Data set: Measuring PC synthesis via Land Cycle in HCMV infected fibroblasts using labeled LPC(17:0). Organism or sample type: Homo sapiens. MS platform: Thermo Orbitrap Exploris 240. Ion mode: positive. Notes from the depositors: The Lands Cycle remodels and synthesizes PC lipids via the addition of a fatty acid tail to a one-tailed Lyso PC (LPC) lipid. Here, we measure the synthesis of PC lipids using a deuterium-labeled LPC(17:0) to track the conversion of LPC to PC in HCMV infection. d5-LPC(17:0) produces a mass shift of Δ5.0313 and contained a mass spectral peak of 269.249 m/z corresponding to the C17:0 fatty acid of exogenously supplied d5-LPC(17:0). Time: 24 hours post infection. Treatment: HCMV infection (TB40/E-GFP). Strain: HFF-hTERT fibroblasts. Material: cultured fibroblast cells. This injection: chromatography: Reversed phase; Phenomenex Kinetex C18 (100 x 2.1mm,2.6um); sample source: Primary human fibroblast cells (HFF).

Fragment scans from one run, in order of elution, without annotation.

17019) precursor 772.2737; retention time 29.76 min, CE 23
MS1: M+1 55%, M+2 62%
[107.9668 [80]; 108.0462 [63]; 338.8650 [76]; 444.7116 [72]; 561.0079 [64]; 635.7859 [89]; 724.1265 [76]; 724.4226 [81]; 737.3438 [100]]

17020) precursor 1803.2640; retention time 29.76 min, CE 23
[217.2903 [100]; 242.8496 [81]; 245.9039 [98]; 1262.1864 [95]; 1730.4161 [93]]

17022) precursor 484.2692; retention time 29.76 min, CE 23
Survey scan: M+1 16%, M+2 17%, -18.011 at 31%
[196.9893 [45]; 202.0657 [85]; 224.8692 [50]; 348.7874 [51]; 377.2845 [55]; 465.0553 [61]; 484.2758 [100]]

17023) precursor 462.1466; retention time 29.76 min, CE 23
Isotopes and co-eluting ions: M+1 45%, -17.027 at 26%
[84.8919 [88]; 163.8271 [84]; 212.8893 [98]; 214.0492 [84]; 343.8277 [100]; 430.1371 [92]]

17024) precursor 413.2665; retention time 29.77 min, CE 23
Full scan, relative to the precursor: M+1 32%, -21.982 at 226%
[76.3636 [18]; 80.7427 [15]; 97.2280 [15]; 172.6748 [16]; 333.5712 [16]; 406.0478 [16]; 409.6824 [14]; 413.2664 [100]]

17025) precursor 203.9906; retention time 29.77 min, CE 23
[48.9757 [16]; 56.2262 [14]; 56.4150 [16]; 179.5525 [16]; 203.9906 [100]]

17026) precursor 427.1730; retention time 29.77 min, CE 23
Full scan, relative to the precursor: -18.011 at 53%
[86.9483 [17]; 132.9057 [18]; 207.1413 [20]; 217.9502 [21]; 287.7456 [21]; 320.1732 [19]; 333.3104 [20]; 427.1721 [100]]

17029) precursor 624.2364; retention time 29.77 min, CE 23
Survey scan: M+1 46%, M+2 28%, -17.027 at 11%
[76.0955 [75]; 82.9912 [66]; 125.0102 [67]; 221.0853 [100]; 295.1037 [85]; 572.3630 [88]]

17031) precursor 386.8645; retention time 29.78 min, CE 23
[50.4524 [84]; 52.6694 [84]; 62.6378 [82]; 68.5589 [87]; 98.9979 [100]; 102.7004 [97]; 138.2409 [90]; 144.3549 [81]; 185.1836 [99]; 188.6929 [90]]

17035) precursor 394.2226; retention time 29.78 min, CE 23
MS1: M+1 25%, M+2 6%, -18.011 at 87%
[149.8328 [95]; 198.0647 [91]; 208.8635 [91]; 216.1308 [83]; 256.2342 [100]]

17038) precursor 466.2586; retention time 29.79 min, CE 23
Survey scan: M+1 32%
[56.9032 [65]; 96.9854 [62]; 121.0482 [69]; 146.8428 [62]; 181.8616 [69]; 202.0656 [100]; 334.9943 [60]; 373.7128 [69]]

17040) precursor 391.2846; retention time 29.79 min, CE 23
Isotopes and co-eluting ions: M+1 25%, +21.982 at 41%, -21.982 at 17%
[134.8437 [82]; 137.0575 [90]; 154.0158 [80]; 160.8667 [92]; 231.8727 [100]; 293.1273 [91]; 329.3349 [99]]

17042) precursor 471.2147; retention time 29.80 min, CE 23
[60.9238 [29]; 95.9154 [37]; 122.0399 [27]; 471.2148 [100]]

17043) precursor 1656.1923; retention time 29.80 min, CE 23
[176.3022 [94]; 182.6099 [83]; 265.5202 [87]; 276.5940 [81]; 326.3739 [87]; 386.9704 [83]; 396.9696 [93]; 646.9159 [97]; 648.8827 [86]; 924.9064 [99]; 1063.4004 [100]; 1600.7303 [96]]

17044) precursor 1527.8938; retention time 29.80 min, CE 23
[171.7006 [97]; 256.9809 [96]; 413.8398 [97]; 585.0150 [100]; 1343.2920 [97]]

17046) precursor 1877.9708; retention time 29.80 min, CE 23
[152.4859 [87]; 178.8985 [100]; 304.1859 [78]; 346.3102 [89]; 431.0424 [78]; 534.7115 [83]; 812.9672 [95]; 1434.2410 [81]]

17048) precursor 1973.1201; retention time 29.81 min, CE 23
[161.4204 [68]; 165.7945 [67]; 180.7348 [68]; 209.1237 [74]; 244.2752 [84]; 365.3022 [69]; 429.8032 [74]; 473.4775 [82]; 600.2645 [79]; 652.5890 [73]; 743.0914 [75]; 1044.9502 [74]; 1130.5607 [84]; 1658.6636 [100]]

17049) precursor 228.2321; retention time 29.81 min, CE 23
[50.8007 [20]; 63.5187 [19]; 76.4516 [19]; 80.3317 [18]; 170.0810 [20]; 228.2323 [100]]

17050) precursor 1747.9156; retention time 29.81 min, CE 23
[202.0887 [100]; 219.3583 [73]; 244.7362 [68]; 396.5595 [72]; 544.7462 [67]; 649.4385 [65]; 794.5396 [73]; 1015.1044 [71]; 1087.0026 [72]; 1340.4517 [79]; 1481.1172 [72]; 1564.6764 [83]]

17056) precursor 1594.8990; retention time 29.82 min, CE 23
[177.3506 [81]; 208.2604 [73]; 237.7354 [78]; 310.9607 [73]; 488.5520 [79]; 562.3607 [88]; 589.3380 [76]; 740.0956 [70]; 905.5895 [80]; 1251.9055 [96]; 1560.8085 [100]]

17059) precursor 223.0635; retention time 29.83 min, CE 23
[55.9376 [15]; 77.0906 [12]; 116.0585 [13]; 135.0441 [15]; 209.1022 [15]; 216.0542 [14]; 223.0639 [100]]

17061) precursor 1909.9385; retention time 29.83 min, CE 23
[421.4727 [100]; 454.3227 [90]]

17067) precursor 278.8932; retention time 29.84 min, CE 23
[121.8678 [63]; 180.0392 [72]; 202.0656 [100]; 260.7723 [70]]

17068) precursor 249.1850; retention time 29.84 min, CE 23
[52.7025 [25]; 64.8872 [26]; 69.6477 [22]; 88.9780 [40]; 168.3720 [21]; 249.1853 [100]]

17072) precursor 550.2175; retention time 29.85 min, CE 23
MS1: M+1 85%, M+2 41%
[98.9858 [95]; 170.0142 [87]; 173.0619 [100]; 206.8175 [100]; 208.8042 [92]; 443.7265 [84]]

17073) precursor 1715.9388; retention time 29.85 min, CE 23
[175.7661 [92]; 194.1523 [88]; 224.4494 [86]; 525.0959 [82]; 594.3356 [100]]

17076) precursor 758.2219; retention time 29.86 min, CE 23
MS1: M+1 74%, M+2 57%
[91.0573 [5]; 149.0450 [16]; 167.0557 [7]; 202.0887 [8]; 221.0842 [11]; 225.0422 [8]; 235.0198 [4]; 239.0954 [19]; 281.0501 [35]; 295.1033 [9]; 299.0617 [100]; 299.0818 [8]; 299.2689 [5]; 313.1124 [5]; 355.0702 [47]; 359.0282 [37]; 369.1218 [5]; 379.0251 [7]; 415.0368 [49]; 429.0883 [58]; 472.4879 [5]; 503.1065 [58]; 619.4217 [5]; 758.2234 [12]]

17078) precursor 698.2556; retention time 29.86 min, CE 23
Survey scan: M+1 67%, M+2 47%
[79.0889 [32]; 82.9260 [36]; 86.9038 [36]; 166.8411 [34]; 221.0840 [47]; 239.0951 [54]; 274.7669 [42]; 295.1030 [67]; 320.2049 [35]; 369.1230 [100]; 369.7870 [33]; 484.4840 [41]; 577.8522 [38]]

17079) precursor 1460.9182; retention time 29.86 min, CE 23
[159.8558 [49]; 161.2042 [49]; 184.1143 [46]; 202.0887 [100]; 207.7862 [55]; 604.8085 [52]; 737.8121 [62]; 794.5697 [51]; 839.9055 [47]; 863.2543 [48]; 1340.2605 [66]]

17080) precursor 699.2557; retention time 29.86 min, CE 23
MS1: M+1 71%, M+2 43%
[80.9478 [100]; 94.6561 [56]; 107.4259 [61]; 144.3300 [54]; 154.7885 [55]; 182.8299 [50]; 278.5249 [63]; 346.1082 [54]]

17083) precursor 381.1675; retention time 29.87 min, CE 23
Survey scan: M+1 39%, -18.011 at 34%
[52.7374 [6]; 92.9172 [7]; 95.3577 [6]; 248.6575 [7]; 258.6091 [6]; 337.3329 [7]; 381.1672 [100]]

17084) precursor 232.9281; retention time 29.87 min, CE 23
[132.1671 [100]]

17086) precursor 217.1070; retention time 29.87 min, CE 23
[155.0708 [18]; 217.1069 [100]]

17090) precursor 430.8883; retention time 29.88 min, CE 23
[109.8790 [44]; 196.0978 [46]; 280.2277 [39]; 289.9101 [47]; 361.0259 [100]]

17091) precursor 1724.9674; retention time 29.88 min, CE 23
[190.9915 [54]; 202.0888 [100]; 210.0828 [57]; 258.8062 [57]; 314.2310 [54]; 534.4099 [64]; 810.7314 [58]; 958.9676 [56]]

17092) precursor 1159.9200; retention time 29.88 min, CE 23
[147.8500 [86]; 228.8052 [93]; 387.7491 [86]; 480.8647 [82]; 713.2207 [88]; 849.2976 [100]; 864.6440 [92]; 1028.7162 [89]; 1054.4003 [98]]

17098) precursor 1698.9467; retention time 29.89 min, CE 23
[192.1887 [78]; 215.5977 [89]; 295.2384 [75]; 341.8642 [96]; 505.8343 [98]; 973.1552 [85]; 1088.7841 [97]; 1598.0417 [100]]

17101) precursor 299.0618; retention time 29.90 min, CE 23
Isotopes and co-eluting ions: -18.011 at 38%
[82.1170 [100]; 109.0531 [88]; 163.0791 [76]; 168.9470 [72]; 180.0756 [70]; 225.1273 [89]; 252.2967 [83]; 299.0627 [92]]

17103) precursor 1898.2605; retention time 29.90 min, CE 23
[202.0657 [100]; 209.9849 [78]; 235.2529 [72]; 235.9898 [76]; 363.9342 [79]; 552.0375 [70]; 660.9454 [71]; 850.1401 [86]; 1126.8988 [83]; 1350.7787 [80]; 1551.7001 [86]; 1669.5356 [75]; 1819.2605 [80]]

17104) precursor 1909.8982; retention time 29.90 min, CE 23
[246.3613 [78]; 332.1632 [83]; 549.4822 [95]; 550.2358 [92]; 1292.8612 [90]; 1490.6432 [100]; 1675.8553 [97]]

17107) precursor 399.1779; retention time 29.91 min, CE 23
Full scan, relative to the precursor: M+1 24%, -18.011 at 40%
[149.8123 [2]; 175.1880 [2]; 228.8055 [2]; 399.1777 [100]]

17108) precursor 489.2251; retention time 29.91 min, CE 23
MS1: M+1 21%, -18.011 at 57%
[69.9225 [7]; 146.9874 [8]; 183.0034 [7]; 203.0852 [39]; 234.9264 [8]; 246.8399 [8]; 418.9962 [9]; 489.2249 [100]]

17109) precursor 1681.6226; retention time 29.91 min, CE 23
[154.4364 [78]; 258.2188 [100]; 1189.5382 [87]; 1501.6783 [81]]

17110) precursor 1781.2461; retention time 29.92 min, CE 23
[153.2952 [88]; 183.8355 [97]; 250.3130 [89]; 288.9121 [97]; 351.5089 [92]; 479.4326 [94]; 540.2763 [99]; 1492.4003 [100]]

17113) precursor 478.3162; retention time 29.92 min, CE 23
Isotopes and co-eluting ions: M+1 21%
[122.8485 [89]; 129.9916 [89]; 146.8704 [91]; 161.1140 [90]; 166.8789 [78]; 192.8954 [94]; 227.9092 [98]; 251.9535 [87]; 423.8530 [100]; 447.3846 [91]]

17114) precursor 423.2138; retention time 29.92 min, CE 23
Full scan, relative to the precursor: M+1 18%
[59.0162 [8]; 64.0505 [10]; 407.7845 [9]; 423.2139 [100]]

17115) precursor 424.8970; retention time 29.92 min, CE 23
[55.0096 [90]; 74.9597 [80]; 100.0182 [94]; 164.9609 [84]; 173.1037 [98]; 225.1902 [92]; 322.3347 [100]]

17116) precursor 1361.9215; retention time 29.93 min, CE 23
[189.1134 [67]; 202.0888 [100]; 226.9572 [51]; 246.1751 [61]; 323.0619 [49]; 447.2891 [55]; 463.6600 [54]; 575.8892 [54]; 577.5048 [65]; 616.0469 [60]; 883.3822 [56]; 1086.0245 [68]; 1339.2322 [69]; 1349.6542 [66]]

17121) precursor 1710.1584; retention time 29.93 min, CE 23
[154.7207 [88]; 157.6609 [83]; 171.1220 [84]; 179.3346 [87]; 180.4240 [78]; 189.9438 [78]; 389.8130 [91]; 480.5107 [85]; 588.7844 [98]; 648.7860 [92]; 767.8893 [100]; 1137.4463 [82]]

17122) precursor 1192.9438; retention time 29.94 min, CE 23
[223.2327 [91]; 276.1940 [90]; 341.9554 [88]; 358.6979 [96]; 555.9898 [100]; 723.7889 [86]; 741.6094 [99]]

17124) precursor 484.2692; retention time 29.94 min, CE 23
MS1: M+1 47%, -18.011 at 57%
[111.9959 [40]; 142.0231 [39]; 284.8519 [41]; 324.3211 [45]; 484.2758 [100]]
